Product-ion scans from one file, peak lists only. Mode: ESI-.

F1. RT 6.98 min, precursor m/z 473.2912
#1 473.291|100
#2 429.300|9

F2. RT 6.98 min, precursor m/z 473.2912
#1 473.290|100
#2 411.291|10

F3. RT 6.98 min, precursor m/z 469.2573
#1 469.257|100

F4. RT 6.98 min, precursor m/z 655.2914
#1 655.291|100

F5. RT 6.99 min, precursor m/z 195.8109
#1 195.811|100
#2 160.842|94

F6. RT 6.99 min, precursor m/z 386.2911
#1 386.291|100

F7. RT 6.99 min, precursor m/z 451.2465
#1 451.247|100

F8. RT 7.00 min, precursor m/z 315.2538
#1 315.254|100

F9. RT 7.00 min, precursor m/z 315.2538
#1 315.254|100
#2 72.993|35

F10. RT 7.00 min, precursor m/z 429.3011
#1 429.301|100

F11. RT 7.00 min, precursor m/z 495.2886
#1 495.289|100

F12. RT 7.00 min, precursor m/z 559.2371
#1 559.237|100

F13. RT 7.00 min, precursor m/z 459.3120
#1 459.312|100

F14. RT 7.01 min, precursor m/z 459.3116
#1 459.316|100
#2 441.301|15

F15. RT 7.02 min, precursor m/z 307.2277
#1 307.228|100

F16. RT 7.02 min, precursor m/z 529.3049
#1 529.305|100

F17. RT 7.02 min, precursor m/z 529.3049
#1 529.305|100
#2 96.960|17

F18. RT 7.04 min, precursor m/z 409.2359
#1 409.236|100

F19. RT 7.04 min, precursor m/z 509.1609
#1 509.162|99
#2 281.248|44
#3 196.895|100
#4 180.900|7
#5 178.884|19
#6 152.996|9
#7 80.965|20

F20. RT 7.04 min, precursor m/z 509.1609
#1 509.161|92
#2 281.249|17
#3 196.895|100
#4 180.900|6
#5 178.884|17
#6 79.957|7

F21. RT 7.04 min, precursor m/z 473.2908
#1 473.289|100

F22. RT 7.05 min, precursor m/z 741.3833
#1 741.383|100

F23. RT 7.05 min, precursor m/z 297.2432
#1 297.243|100
#2 59.013|49

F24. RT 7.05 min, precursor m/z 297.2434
#1 297.244|100
#2 59.013|59

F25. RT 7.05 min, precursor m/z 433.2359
#1 433.236|100

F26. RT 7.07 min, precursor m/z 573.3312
#1 573.331|100

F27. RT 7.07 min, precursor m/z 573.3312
#1 573.332|100
#2 96.960|14

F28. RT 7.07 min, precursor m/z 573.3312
#1 573.332|100
#2 96.960|17

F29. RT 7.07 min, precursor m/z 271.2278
#1 271.228|100
#2 225.223|48

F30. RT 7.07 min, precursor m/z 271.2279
#1 271.228|100

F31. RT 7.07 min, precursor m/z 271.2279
#1 271.228|100
#2 225.223|30

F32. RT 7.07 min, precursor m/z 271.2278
#1 271.228|100
#2 225.222|34

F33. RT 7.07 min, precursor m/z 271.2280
#1 271.228|100
#2 225.223|31

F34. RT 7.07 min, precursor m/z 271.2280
#1 271.228|100
#2 225.223|27

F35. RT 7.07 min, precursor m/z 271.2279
#1 271.228|100
#2 225.223|31

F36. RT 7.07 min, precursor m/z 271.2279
#1 271.228|100
#2 225.223|27

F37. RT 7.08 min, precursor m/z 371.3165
#1 371.316|100

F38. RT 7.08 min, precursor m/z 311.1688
#1 311.169|100
#2 183.012|5

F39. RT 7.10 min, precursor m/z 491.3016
#1 491.302|100
#2 487.306|13

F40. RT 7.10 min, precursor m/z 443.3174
#1 443.317|100

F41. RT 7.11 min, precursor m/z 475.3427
#1 475.342|100

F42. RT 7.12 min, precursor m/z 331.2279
#1 331.228|100

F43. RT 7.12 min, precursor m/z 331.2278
#1 331.228|100
#2 287.238|75

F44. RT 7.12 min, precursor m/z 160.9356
#1 160.935|100
#2 159.939|25

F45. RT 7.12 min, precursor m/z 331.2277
#1 331.228|100
#2 287.238|99

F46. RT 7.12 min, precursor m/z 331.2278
#1 331.228|100
#2 287.238|79

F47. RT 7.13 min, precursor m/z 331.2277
#1 331.228|100
#2 287.238|78

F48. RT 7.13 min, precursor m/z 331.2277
#1 331.228|100
#2 287.238|90

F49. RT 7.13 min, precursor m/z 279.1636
#1 279.164|100
#2 96.960|26

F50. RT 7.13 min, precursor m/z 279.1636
#1 279.164|100
#2 96.960|22

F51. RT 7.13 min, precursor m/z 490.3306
#1 490.331|100

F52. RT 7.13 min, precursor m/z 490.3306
#1 490.337|100
#2 454.355|37

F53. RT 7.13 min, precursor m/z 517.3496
#1 517.350|100

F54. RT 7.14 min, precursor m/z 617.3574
#1 617.357|100

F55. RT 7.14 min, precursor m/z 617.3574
#1 617.358|100
#2 96.960|13

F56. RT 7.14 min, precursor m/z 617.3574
#1 617.358|100
#2 96.960|15

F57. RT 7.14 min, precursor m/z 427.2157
#1 427.217|100
#2 423.186|3
#3 409.206|10
#4 116.929|26
#5 115.921|21
#6 99.926|13

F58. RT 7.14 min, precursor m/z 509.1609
#1 509.161|100

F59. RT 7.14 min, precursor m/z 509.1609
#1 509.162|26
#2 281.249|26
#3 196.895|100
#4 180.900|8
#5 179.893|4
#6 178.884|14
#7 152.996|9
#8 80.965|9
#9 79.957|23
#10 78.959|22

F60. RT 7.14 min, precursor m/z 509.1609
#1 509.162|22
#2 281.249|23
#3 196.895|100
#4 180.900|8
#5 178.884|8
#6 152.996|10
#7 80.965|9
#8 78.959|22
